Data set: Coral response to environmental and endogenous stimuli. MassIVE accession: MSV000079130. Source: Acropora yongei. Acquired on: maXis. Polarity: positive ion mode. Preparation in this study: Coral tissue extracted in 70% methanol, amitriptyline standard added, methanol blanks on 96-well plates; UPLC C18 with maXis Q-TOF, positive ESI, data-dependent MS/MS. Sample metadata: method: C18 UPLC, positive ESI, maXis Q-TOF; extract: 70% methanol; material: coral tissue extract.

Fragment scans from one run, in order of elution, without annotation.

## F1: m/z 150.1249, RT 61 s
134.0961	100
135.1041	96
150.1278	21
136.1082	19
117.0709	15
134.1737	14
106.0617	13
120.0813	13
93.0544	12
117.0537	11
115.0513	11
113.9631	9
98.9641	8
133.0809	7

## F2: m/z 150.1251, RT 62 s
135.1037	100
134.0958	89
136.1065	35
120.0804	34
150.1291	14
107.0868	13
122.0956	13
81.0840	13
119.0755	13
121.0819	12
135.0672	10

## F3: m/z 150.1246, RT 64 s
135.1036	100
134.0956	54
150.1277	19
120.0795	18
136.1042	18
106.0636	13
118.9647	12
121.0882	11
119.0732	10
115.0597	9
107.0723	8
122.0999	8
136.9750	8
117.9294	6

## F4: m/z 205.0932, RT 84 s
118.0650	100
143.0724	26
146.0585	25
132.0784	24
182.9388	20
110.0040	19
142.0547	18
119.0647	17
134.9424	16
144.0780	15
146.0795	15
98.9740	15
167.9202	15
148.1045	14

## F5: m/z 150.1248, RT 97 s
135.1038	100
134.0958	49
120.0810	17
136.1272	10
93.0716	10
106.0689	10
107.0679	9
94.0611	8
134.9516	8
121.0883	8
107.0714	8
118.0656	8
92.0569	7
148.1117	7

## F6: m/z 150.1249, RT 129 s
135.1036	100
134.0955	74
150.1269	31
120.0817	29
136.1079	20
106.0649	15
107.0722	13
105.0699	11
90.9755	10
118.0699	10
137.1148	10
138.0953	9
146.9008	7

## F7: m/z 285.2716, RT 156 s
136.0634	100
137.0614	24
119.0390	18
101.9521	18
269.8883	17
136.0057	17
196.9159	17
237.9662	17
168.9147	15
252.9429	15
114.0992	15
127.8846	14
198.1158	13
280.9887	13

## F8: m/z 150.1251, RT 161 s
135.1041	100
134.0972	38
136.1069	14
120.0807	13
116.9310	13
150.1256	9
124.0739	9
106.0719	8
105.0537	8
91.0569	7
116.0611	7
121.0849	6
136.1310	6
132.0750	5

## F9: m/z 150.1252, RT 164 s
135.1036	100
134.0963	56
150.1275	24
120.0804	14
136.1040	14
106.0678	13
134.9608	8
107.0868	7
91.0534	7
104.0504	7
103.0500	6
121.0839	6
97.9648	6
108.0817	5

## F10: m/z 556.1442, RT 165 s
136.0618	100
237.8064	18
278.9506	17
164.0768	14
385.3986	13
225.0825	13
184.0657	13
119.0321	12
197.0107	12
389.3861	12
137.0616	11
371.1399	11
229.1313	11
414.8723	11

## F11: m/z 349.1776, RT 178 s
218.9239	100
132.0270	93
301.0777	92
286.9648	90
161.9121	89
128.0421	87
195.0770	85
161.1305	83
297.0339	83
234.9853	82
163.0841	79
325.1571	79
120.0788	76
136.0776	76

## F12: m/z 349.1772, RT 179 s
349.1812	100
149.0943	14
157.0191	13
141.0473	13
184.0764	13
195.1130	12
271.0532	11
327.0616	11
257.1921	11
110.0666	11
139.0488	10
199.8870	10
231.1056	10
267.1324	10

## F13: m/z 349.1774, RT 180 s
349.1818	100
113.9972	16
116.0697	15
202.9204	15
250.0645	15
101.9547	15
143.1098	15
227.0425	15
184.0441	14
198.9092	14
264.0741	13
263.1339	12
316.7538	12
248.8700	12

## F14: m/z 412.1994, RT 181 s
184.0719	100
110.0716	20
185.0724	19
126.0234	16
227.1204	14
129.1072	13
168.0596	13
233.0947	13
125.0131	13
211.1301	12
235.1226	11
137.1266	11
305.1419	11
95.0850	11

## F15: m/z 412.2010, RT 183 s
184.0722	100
124.9977	25
276.1190	19
170.0648	18
238.0395	18
274.1812	17
239.1216	17
186.0852	16
224.8853	16
160.9940	16
358.7875	16
201.0986	15
351.8887	14
139.0934	14

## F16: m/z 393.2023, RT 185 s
120.0787	100
184.0574	79
130.0743	75
111.0543	72
214.0397	72
225.1242	67
186.0880	65
290.0033	65
119.0559	64
326.8097	63
270.8107	62
127.0306	61
234.9729	61
307.0741	61

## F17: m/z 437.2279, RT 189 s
437.2337	100
245.0794	14
267.1065	12
323.9452	12
252.1036	11
339.2152	10
322.8572	10
175.0290	10
321.6711	10
392.0768	10
288.8997	9
185.0877	9
292.2343	9
371.2194	9

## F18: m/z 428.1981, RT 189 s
184.0726	100
252.1805	18
343.8604	18
209.0900	18
236.1490	17
120.0678	17
138.0627	17
320.0989	17
144.0660	17
388.8443	17
414.9655	17
426.1643	17
145.0614	16
147.1277	16

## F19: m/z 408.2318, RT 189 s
336.7054	100
379.0760	99
352.4193	90
353.1108	82
214.1301	81
235.0219	81
342.6952	80
349.1764	80
143.0979	79
310.1859	79
337.2205	79
245.2258	75
132.0771	74
245.0579	74

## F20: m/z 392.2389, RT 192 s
343.7182	100
202.0632	84
299.1948	72
239.1584	69
298.1825	67
285.6847	65
352.1462	63
277.9507	62
313.2037	61
321.2157	60
272.1669	57
124.0804	55
149.0223	55
300.7769	55

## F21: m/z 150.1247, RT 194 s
135.1037	100
134.0960	48
150.1264	19
120.0817	17
136.1040	15
123.1026	7
119.0668	6
120.1049	6
106.0641	6
118.0721	6
132.9959	6
121.0774	5
91.0534	5
92.0607	5

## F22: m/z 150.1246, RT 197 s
135.1041	100
134.0969	87
120.0801	54
150.1273	39
136.1061	32
119.0741	11
134.9470	10
107.0829	10
106.0586	9
108.0778	9
134.9796	8
148.1120	8
117.0775	8
137.1174	8

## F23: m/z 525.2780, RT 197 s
458.2201	100
363.6903	96
227.0277	87
185.0392	77
317.0694	75
273.2040	73
281.1357	73
326.0803	73
226.1918	71
257.0298	71
367.2361	71
283.1547	69
401.1852	68
308.1148	65

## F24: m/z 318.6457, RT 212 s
120.0820	100
103.0535	39
121.0824	38
156.0764	29
110.0716	27
147.0917	24
298.9201	19
175.0835	16
260.9177	15
115.0803	14
225.0379	14
241.0956	14
193.0782	14
195.9314	14

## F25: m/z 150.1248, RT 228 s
135.1036	100
134.0963	61
120.0809	18
136.1057	10
107.0734	9
106.0638	7
150.1271	7
118.0679	5
108.0798	5
119.0715	5
121.0818	4
137.1150	4
122.0988	4
133.8765	4

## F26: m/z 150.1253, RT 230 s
135.1038	100
134.0956	37
120.0799	21
150.1282	12
136.1055	11
121.0841	5
93.0717	5
95.0733	5
97.9905	5
118.0636	5
108.0839	4
119.0741	4
122.0605	4
148.1104	4

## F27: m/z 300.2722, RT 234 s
140.1411	100
141.1510	37
263.7324	37
123.1182	37
129.9884	20
258.2563	20
200.0195	20
209.1534	20
247.9166	20
207.0605	19
202.0200	19
188.9496	18
170.0390	18
127.0083	17

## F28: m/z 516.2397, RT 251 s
395.1527	100
394.9550	99
471.2247	92
419.2252	91
425.3144	86
158.0677	82
343.1191	81
119.0821	80
129.0394	80
384.2133	77
208.0353	76
162.1274	73
202.0622	73
273.1116	73

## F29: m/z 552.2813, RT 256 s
184.0737	100
107.9681	12
342.9717	11
330.9206	10
115.9600	10
266.1350	9
244.1706	9
291.1502	9
241.1294	9
361.1214	9
364.9474	9
441.1957	9
490.8991	8
310.9366	8

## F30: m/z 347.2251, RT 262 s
347.2297	100
192.9286	20
176.9801	19
260.8917	18
159.0531	17
230.8969	17
253.0345	16
105.0679	15
164.9420	15
138.0930	15
143.9944	15
175.8937	15
247.1086	15
189.0918	14
